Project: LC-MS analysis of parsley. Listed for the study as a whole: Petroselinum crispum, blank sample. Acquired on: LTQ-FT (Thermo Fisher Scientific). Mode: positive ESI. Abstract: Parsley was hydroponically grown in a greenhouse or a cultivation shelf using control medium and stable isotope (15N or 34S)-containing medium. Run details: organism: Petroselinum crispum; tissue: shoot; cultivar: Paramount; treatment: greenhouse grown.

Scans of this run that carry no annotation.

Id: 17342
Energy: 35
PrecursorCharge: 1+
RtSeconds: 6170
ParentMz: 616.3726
Ion m/z	Abund
218.1037	103
266.9594	114
277.2561	178
288.1660	102
300.3719	205
307.2548	123
445.3677	61
498.3357	343
515.6229	156
524.3659	220
528.4897	169
544.5594	164
556.6217	93
558.6097	258
570.5151	146
572.1588	886
574.8936	84
597.5294	455
598.6425	999
614.6447	125
$$$$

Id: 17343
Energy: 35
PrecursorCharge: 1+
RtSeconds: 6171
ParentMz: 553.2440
Ion m/z	Abund
277.0022	999
290.1697	635
341.3149	782
341.9615	420
363.9872	756
422.1497	725
425.5166	300
507.3439	542
535.3461	329
$$$$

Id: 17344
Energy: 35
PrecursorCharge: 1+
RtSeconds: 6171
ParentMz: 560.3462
Ion m/z	Abund
163.1290	233
190.8811	78
207.0332	999
235.0932	45
251.0349	207
262.9320	155
294.8808	108
338.9738	123
425.1364	272
426.0031	96
501.4816	45
542.5490	86
$$$$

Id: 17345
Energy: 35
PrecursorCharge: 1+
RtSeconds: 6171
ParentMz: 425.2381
Ion m/z	Abund
162.1984	388
206.9511	570
226.1222	984
227.2019	600
296.3465	572
299.0755	999
367.3021	358
379.0675	566
397.4244	619
407.6751	239
410.0776	236
425.2339	710
$$$$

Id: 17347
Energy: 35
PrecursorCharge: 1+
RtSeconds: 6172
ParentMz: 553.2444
Ion m/z	Abund
437.4331	999
535.5070	391
536.4946	614
$$$$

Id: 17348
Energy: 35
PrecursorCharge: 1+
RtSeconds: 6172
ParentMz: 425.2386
Ion m/z	Abund
193.1059	225
207.2132	146
209.0656	159
211.2149	92
229.0642	273
249.2967	184
270.1654	225
369.2239	84
406.4068	369
407.3130	999
411.0363	339
$$$$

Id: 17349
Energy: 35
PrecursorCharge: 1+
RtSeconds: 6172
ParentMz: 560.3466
Ion m/z	Abund
162.9574	301
190.9706	52
207.0735	999
251.1235	265
263.0034	226
295.1812	54
424.4287	52
425.0771	70
$$$$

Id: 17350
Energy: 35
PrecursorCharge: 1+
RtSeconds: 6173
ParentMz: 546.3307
Ion m/z	Abund
162.9531	347
190.9107	74
207.0159	999
208.1055	92
219.0358	45
221.1283	48
251.0143	347
262.9735	250
294.9901	78
350.7538	46
424.9210	81
$$$$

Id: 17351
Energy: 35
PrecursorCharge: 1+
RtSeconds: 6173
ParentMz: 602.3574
Ion m/z	Abund
191.0446	79
252.2737	170
277.2333	201
430.2591	188
458.6896	171
514.6761	150
539.5352	191
542.8067	91
543.8671	150
555.5532	172
560.3716	177
583.6833	116
584.7635	999
$$$$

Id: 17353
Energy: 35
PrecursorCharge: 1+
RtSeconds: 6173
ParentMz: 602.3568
Ion m/z	Abund
207.2151	239
295.1509	999
462.4716	212
527.1376	581
528.2475	184
542.2845	851
543.6158	169
552.5693	316
554.4406	150
558.0417	563
584.4780	546
$$$$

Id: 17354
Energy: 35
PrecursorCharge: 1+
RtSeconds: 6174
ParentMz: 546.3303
Ion m/z	Abund
162.9935	305
191.0562	50
207.0215	999
208.1091	75
218.9977	46
221.1411	43
250.9661	330
263.0043	219
294.8730	107
424.9789	78
$$$$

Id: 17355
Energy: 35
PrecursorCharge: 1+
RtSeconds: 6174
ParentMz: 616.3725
Ion m/z	Abund
193.1730	139
309.1284	999
313.1256	63
423.1671	104
466.3021	119
470.3606	274
499.3191	103
525.3637	219
547.1044	114
560.0115	52
571.4435	408
573.4671	502
581.5367	57
599.4899	499
$$$$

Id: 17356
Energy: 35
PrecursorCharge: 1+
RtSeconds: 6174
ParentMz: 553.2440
Ion m/z	Abund
311.1926	129
366.1413	179
494.9980	86
509.1136	133
537.1985	999
$$$$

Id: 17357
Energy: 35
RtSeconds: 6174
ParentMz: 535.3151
Ion m/z	Abund
162.9123	193
163.9433	202
165.0768	187
190.9499	90
207.0125	722
208.0232	556
208.9761	999
209.9575	474
234.9759	69
251.0246	194
251.9851	222
253.0729	405
254.1293	125
263.0755	112
264.0618	125
265.0104	169
266.0679	128
294.8896	106
295.8525	143
296.8160	200
297.9170	100
352.1904	100
353.0074	68
384.6777	51
425.2978	128
426.0656	171
427.0269	340
427.9212	237
$$$$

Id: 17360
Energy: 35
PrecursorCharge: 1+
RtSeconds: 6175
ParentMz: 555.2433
Ion m/z	Abund
372.2698	93
407.1252	73
448.5226	151
463.2802	78
467.1244	174
508.3074	166
509.7162	189
537.1669	999
$$$$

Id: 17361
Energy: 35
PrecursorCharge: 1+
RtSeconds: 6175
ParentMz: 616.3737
Ion m/z	Abund
221.1037	260
231.0195	112
245.0296	70
260.1860	159
265.0749	308
297.1732	104
309.2702	999
349.4009	41
377.1281	151
448.3589	98
485.2021	76
497.2368	92
501.2822	199
513.0190	233
519.5396	47
543.2390	245
555.2056	58
559.6433	519
560.4771	201
565.2459	88
571.0890	130
573.4102	611
583.5744	87
598.7670	258
599.4982	955
$$$$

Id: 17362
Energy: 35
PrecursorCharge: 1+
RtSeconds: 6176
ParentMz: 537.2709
Ion m/z	Abund
208.9789	102
210.2204	321
221.9211	134
237.0738	126
275.3113	999
276.2592	320
300.2660	158
429.0941	198
480.4904	306
506.2128	139
$$$$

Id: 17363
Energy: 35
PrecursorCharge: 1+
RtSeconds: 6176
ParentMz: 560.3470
Ion m/z	Abund
163.0148	278
191.0149	40
206.9954	999
208.0896	122
218.9963	44
251.0497	318
263.1098	190
264.0708	41
294.8207	116
424.8330	109
$$$$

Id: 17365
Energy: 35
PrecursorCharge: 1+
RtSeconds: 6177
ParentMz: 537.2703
Ion m/z	Abund
208.1855	84
209.7697	358
253.2007	48
255.0390	152
257.0135	261
266.1108	119
275.1835	999
276.1931	424
300.7653	70
428.0305	88
428.9773	271
431.0250	76
481.1879	48
506.4329	318
520.5760	83
524.3369	97
$$$$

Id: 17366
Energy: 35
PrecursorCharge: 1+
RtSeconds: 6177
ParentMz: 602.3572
Ion m/z	Abund
189.0128	129
237.2070	145
291.2170	623
305.2646	226
359.1691	452
360.9737	300
405.3008	177
410.7794	575
464.8978	214
475.5750	323
515.4936	242
541.1005	177
543.6369	554
553.3344	340
557.0358	886
571.4152	247
585.6180	999
$$$$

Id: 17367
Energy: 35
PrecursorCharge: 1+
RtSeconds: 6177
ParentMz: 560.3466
Ion m/z	Abund
162.9948	264
191.0381	46
207.0317	999
208.0562	238
234.7630	61
251.0450	361
263.0878	307
264.1833	66
294.8104	184
307.0461	53
350.8759	89
424.9218	108
425.8314	42
$$$$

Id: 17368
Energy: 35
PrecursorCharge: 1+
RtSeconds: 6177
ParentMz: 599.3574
Ion m/z	Abund
184.9886	412
207.0820	521
263.8624	451
349.3425	450
361.0512	856
369.3802	382
385.3440	514
445.7915	381
485.4490	513
489.4429	443
517.3053	563
521.8284	346
541.6260	999
554.7842	423
581.5704	347
$$$$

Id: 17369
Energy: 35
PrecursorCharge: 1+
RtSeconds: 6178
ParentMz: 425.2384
Ion m/z	Abund
202.0520	473
343.3313	999
398.3599	604
412.3669	792
$$$$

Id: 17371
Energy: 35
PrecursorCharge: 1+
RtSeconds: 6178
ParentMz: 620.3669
Ion m/z	Abund
191.0865	214
207.0618	302
219.0710	196
220.9986	999
234.9776	195
251.1228	458
263.0856	283
265.0939	75
278.9504	135
294.9580	74
307.1893	47
309.1245	89
322.9379	85
341.2401	85
512.8946	54
$$$$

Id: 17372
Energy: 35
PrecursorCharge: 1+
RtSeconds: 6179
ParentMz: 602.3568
Ion m/z	Abund
274.9887	390
283.1349	197
287.2966	263
291.0571	410
302.7932	151
308.0842	189
327.9354	198
347.2452	684
403.3431	391
421.2928	365
439.4785	328
442.9984	201
503.2449	164
529.1912	485
531.0356	138
544.8252	468
545.5590	999
547.7515	538
559.4824	300
572.4899	136
585.5827	439
$$$$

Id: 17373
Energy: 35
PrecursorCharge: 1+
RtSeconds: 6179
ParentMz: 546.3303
Ion m/z	Abund
163.0465	311
164.0171	201
165.0336	106
190.9977	99
191.9470	72
206.9750	999
207.9545	726
209.1057	447
219.1162	47
221.1542	68
222.0963	74
251.0849	446
252.1075	326
253.0424	144
263.0994	179
264.0188	175
265.0291	77
294.9954	62
295.9515	101
296.8979	46
384.0999	51
424.6611	42
426.0639	139
$$$$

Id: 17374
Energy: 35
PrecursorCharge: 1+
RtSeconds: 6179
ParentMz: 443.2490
Ion m/z	Abund
132.8470	729
163.1452	257
190.9305	661
203.1710	241
207.2270	242
311.2476	393
344.3630	166
368.7594	267
415.0859	524
425.3964	999
$$$$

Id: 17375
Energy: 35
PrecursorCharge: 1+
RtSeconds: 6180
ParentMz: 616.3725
Ion m/z	Abund
207.1158	262
208.2307	416
220.8464	208
300.3442	340
309.2615	626
310.2117	192
320.2993	479
379.2678	175
380.0040	178
419.5064	221
437.5227	297
504.4067	400
530.1195	297
554.4462	203
556.6567	999
560.7318	518
572.4732	238
574.5998	203
575.3555	164
599.6293	504
600.5272	811
601.5397	672
$$$$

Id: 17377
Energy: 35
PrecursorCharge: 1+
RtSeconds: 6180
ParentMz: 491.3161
Ion m/z	Abund
239.1816	430
252.9149	181
265.1237	251
297.2935	232
341.1411	125
418.4263	660
427.4847	340
431.2376	358
432.5047	286
433.3589	602
447.2755	197
459.3447	263
473.5107	999
$$$$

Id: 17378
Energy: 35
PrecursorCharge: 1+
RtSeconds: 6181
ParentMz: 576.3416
Ion m/z	Abund
171.0798	97
185.2088	222
191.1125	80
203.1332	269
206.9849	971
211.2474	113
219.1272	460
239.1690	143
250.9757	999
263.0024	692
265.9052	87
278.9935	539
294.2575	86
295.1800	117
334.6614	86
336.7980	76
384.1937	71
407.7263	76
460.7293	127
468.9727	102
474.1973	97
487.3644	227
488.2001	373
493.3039	115
517.3527	328
518.5991	82
557.3382	321
558.4648	640
$$$$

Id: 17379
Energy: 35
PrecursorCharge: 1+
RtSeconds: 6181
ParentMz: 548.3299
Ion m/z	Abund
163.1395	321
163.9129	300
165.1268	102
176.1618	51
206.9505	992
208.0344	999
209.0446	418
219.1506	60
221.1868	52
222.1606	100
235.2053	75
251.2276	313
252.0983	190
263.1128	354
264.0297	212
264.9421	130
294.8064	288
295.9037	147
296.7924	74
335.1897	48
351.0812	88
351.6975	68
424.8090	121
425.9797	99
470.6692	73
520.2387	77
529.4864	196
530.3731	45
$$$$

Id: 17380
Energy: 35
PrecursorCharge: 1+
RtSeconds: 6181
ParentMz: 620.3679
Ion m/z	Abund
191.2317	152
192.0492	120
207.0026	196
208.0400	163
218.9996	203
219.9044	120
221.0292	920
222.1426	999
235.0091	131
236.0182	84
236.9209	66
250.9765	358
252.0920	320
262.9350	255
264.0303	223
265.9950	127
278.9313	82
279.8970	93
295.9469	55
307.1320	56
308.0494	54
310.0607	81
322.9581	108
323.9907	77
341.1773	94
350.8665	72
351.7961	66
603.6916	69
$$$$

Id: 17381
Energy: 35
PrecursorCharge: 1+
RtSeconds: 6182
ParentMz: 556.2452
Ion m/z	Abund
265.1165	122
287.9484	216
293.0479	156
307.3110	149
321.3959	371
361.2896	187
369.0562	131
371.2641	214
377.2542	122
379.4543	269
381.1036	103
393.2560	112
395.3665	185
400.9940	291
419.4001	113
423.2047	308
425.3495	160
454.3686	159
467.4325	362
481.3036	122
495.5729	436
505.7474	150
507.7375	331
509.8630	408
511.5778	141
522.9592	213
537.3873	999
538.2255	135
$$$$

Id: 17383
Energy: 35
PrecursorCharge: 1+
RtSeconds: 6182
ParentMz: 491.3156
Ion m/z	Abund
213.0858	62
271.3084	81
297.1479	117
301.2370	54
343.3993	78
363.3761	110
377.1941	45
382.9745	49
385.1842	74
387.1676	107
391.3563	81
397.3055	41
403.2011	388
409.4104	54
417.4253	185
418.3697	69
419.2977	145
420.3472	183
433.2657	558
445.6612	74
447.5282	274
462.1187	147
463.0496	56
472.1550	50
473.3649	999
476.3764	160
$$$$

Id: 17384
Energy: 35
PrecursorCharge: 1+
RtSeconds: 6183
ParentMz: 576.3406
Ion m/z	Abund
163.0364	199
175.0640	75
191.0274	283
207.0326	840
218.9800	332
221.1569	64
235.0241	139
251.0181	999
263.0068	490
265.0610	72
278.9709	200
295.1364	75
306.8853	130
338.9389	156
350.9139	174
468.7646	198
475.3497	67
487.4988	87
516.1404	41
517.4793	137
557.4128	137
558.5280	161
$$$$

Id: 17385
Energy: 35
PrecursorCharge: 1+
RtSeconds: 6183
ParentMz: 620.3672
Ion m/z	Abund
191.0473	220
192.0888	68
207.0328	181
208.0983	143
219.0006	198
220.1623	139
221.0762	728
222.0449	999
234.9143	247
235.9746	116
237.1568	49
251.0541	362
252.0975	310
263.0062	229
264.0607	186
264.9928	92
266.0278	68
279.0116	111
280.1041	53
306.9352	59
308.9716	74
310.1358	104
323.1261	74
324.0689	91
341.1165	125
350.9697	81
561.3173	91
603.4276	127
$$$$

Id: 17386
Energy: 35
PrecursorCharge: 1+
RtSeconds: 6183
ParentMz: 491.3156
Ion m/z	Abund
168.8618	91
207.1635	120
251.8099	114
284.2178	91
293.0966	282
375.7572	303
386.9586	121
391.3075	141
402.1501	160
410.1335	156
425.1634	384
431.3556	424
432.1521	114
434.3898	619
435.4319	257
446.2225	98
451.2965	265
474.3544	999
477.1621	297
478.3658	165
$$$$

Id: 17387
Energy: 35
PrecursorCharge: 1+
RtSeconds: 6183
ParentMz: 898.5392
Ion m/z	Abund
263.0698	156
264.9514	294
276.9494	726
278.9045	593
292.8949	455
308.9771	365
310.2414	294
320.8771	357
322.9920	408
337.1066	348
341.1917	131
354.2136	198
364.7985	230
367.1404	242
381.1324	306
409.0631	245
494.3998	420
495.0474	675
538.2485	441
539.0101	999
558.1787	230
582.8282	492
602.1245	609
626.7568	145
646.1751	716
690.1254	228
839.8956	131
880.5939	158
$$$$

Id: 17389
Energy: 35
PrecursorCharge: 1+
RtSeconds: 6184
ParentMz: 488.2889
Ion m/z	Abund
147.0729	84
163.1029	64
190.9051	48
207.0586	152
251.0118	999
338.9633	127
380.1418	51
380.8666	499
$$$$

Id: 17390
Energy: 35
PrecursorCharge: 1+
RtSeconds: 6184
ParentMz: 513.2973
Ion m/z	Abund
379.2360	999
$$$$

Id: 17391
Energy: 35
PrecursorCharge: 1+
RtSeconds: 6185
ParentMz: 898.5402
Ion m/z	Abund
265.0193	447
277.0720	576
279.0708	339
292.8187	263
303.2644	168
308.9937	364
310.0783	385
321.0171	395
323.1573	339
336.8851	767
354.2269	453
365.0117	479
367.1636	332
380.9894	404
398.1887	435
409.0592	254
450.5258	272
451.1552	411
452.9396	190
494.8680	999
538.4179	422
539.0914	912
558.0197	382
582.3828	191
583.0474	292
601.6431	182
602.3922	381
646.1942	497
$$$$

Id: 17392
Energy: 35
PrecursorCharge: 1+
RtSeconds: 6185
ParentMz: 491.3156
Ion m/z	Abund
148.9545	58
163.1481	74
164.9942	61
231.1095	63
241.9766	74
251.1054	74
252.1804	96
252.9909	362
253.9271	190
255.1474	356
268.3180	68
270.1732	64
336.2732	101
341.9395	127
342.7752	68
348.3843	94
358.3014	63
376.2283	62
382.6972	157
384.4647	140
392.4372	232
410.3840	67
418.1577	61
432.1511	131
434.3803	70
456.4181	192
474.1767	999
475.1072	87
$$$$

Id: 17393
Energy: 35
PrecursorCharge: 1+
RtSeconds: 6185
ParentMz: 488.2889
Ion m/z	Abund
146.9647	104
163.1926	77
164.0461	56
190.9866	44
207.0314	128
208.1019	137
251.0040	861
252.1316	999
338.8504	149
339.9251	192
381.7390	960
$$$$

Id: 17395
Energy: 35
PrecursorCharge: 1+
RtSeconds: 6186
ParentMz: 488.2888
Ion m/z	Abund
146.9897	83
163.0639	72
206.9471	134
251.0434	999
338.9386	127
379.9777	48
380.9024	547
$$$$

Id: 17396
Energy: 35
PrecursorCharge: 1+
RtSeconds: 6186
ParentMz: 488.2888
Ion m/z	Abund
147.0229	119
162.9599	105
164.0522	55
190.9048	61
206.9463	144
208.0652	125
251.0374	989
252.0042	999
295.9720	58
338.9844	122
339.8637	173
380.2525	81
381.0210	404
382.0259	791
$$$$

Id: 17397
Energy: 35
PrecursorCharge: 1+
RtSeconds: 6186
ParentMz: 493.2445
Ion m/z	Abund
147.1713	174
150.1316	221
184.1272	159
208.9646	240
211.1758	183
231.0580	236
252.2791	310
253.1889	777
253.9938	802
255.0817	589
270.2169	276
283.7270	129
340.9660	282
343.1128	134
345.2139	160
361.1772	157
382.8864	648
383.8445	339
384.7352	999
386.0122	208
392.2937	136
399.2221	175
419.1970	181
431.6793	220
433.0656	315
435.3512	190
474.1565	992
475.2742	895
$$$$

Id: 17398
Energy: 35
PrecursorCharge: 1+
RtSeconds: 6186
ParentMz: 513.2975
Ion m/z	Abund
379.1951	999
$$$$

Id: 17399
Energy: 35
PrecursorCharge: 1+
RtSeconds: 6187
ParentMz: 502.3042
Ion m/z	Abund
147.0500	63
162.9943	180
190.8789	44
207.0936	192
251.0678	999
338.7872	60
380.9738	135
$$$$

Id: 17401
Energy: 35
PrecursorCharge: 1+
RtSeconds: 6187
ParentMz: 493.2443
Ion m/z	Abund
147.1343	167
149.0335	135
176.0897	63
205.1334	101
207.0962	97
208.8411	116
210.8845	214
223.9356	79
252.0603	77
253.1217	999
254.0464	287
255.0746	345
256.2918	238
335.2840	71
343.2679	138
345.3269	162
361.3714	90
376.9776	67
382.2318	116
382.9922	250
383.8740	298
384.7244	659
385.4087	143
406.4687	77
433.4352	265
435.2081	78
435.9810	144
474.8959	560
$$$$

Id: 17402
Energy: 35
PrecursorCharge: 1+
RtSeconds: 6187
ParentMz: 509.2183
Ion m/z	Abund
235.1992	147
253.1328	102
276.9915	129
278.0583	110
281.2863	235
309.2081	232
325.2294	226
333.2477	99
343.4106	114
345.2615	336
353.2335	230
355.3264	98
377.4429	444
378.2637	133
379.7943	250
407.2463	104
408.9691	203
423.3828	145
435.3329	193
437.4290	99
448.4530	275
449.4264	999
450.4468	259
451.5043	172
463.5356	487
475.3941	266
490.3167	545
491.4579	939
$$$$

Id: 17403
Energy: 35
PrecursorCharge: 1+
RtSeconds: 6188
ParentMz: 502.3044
Ion m/z	Abund
146.9822	63
163.0154	141
207.0785	155
251.0730	999
338.8958	52
380.8472	151
$$$$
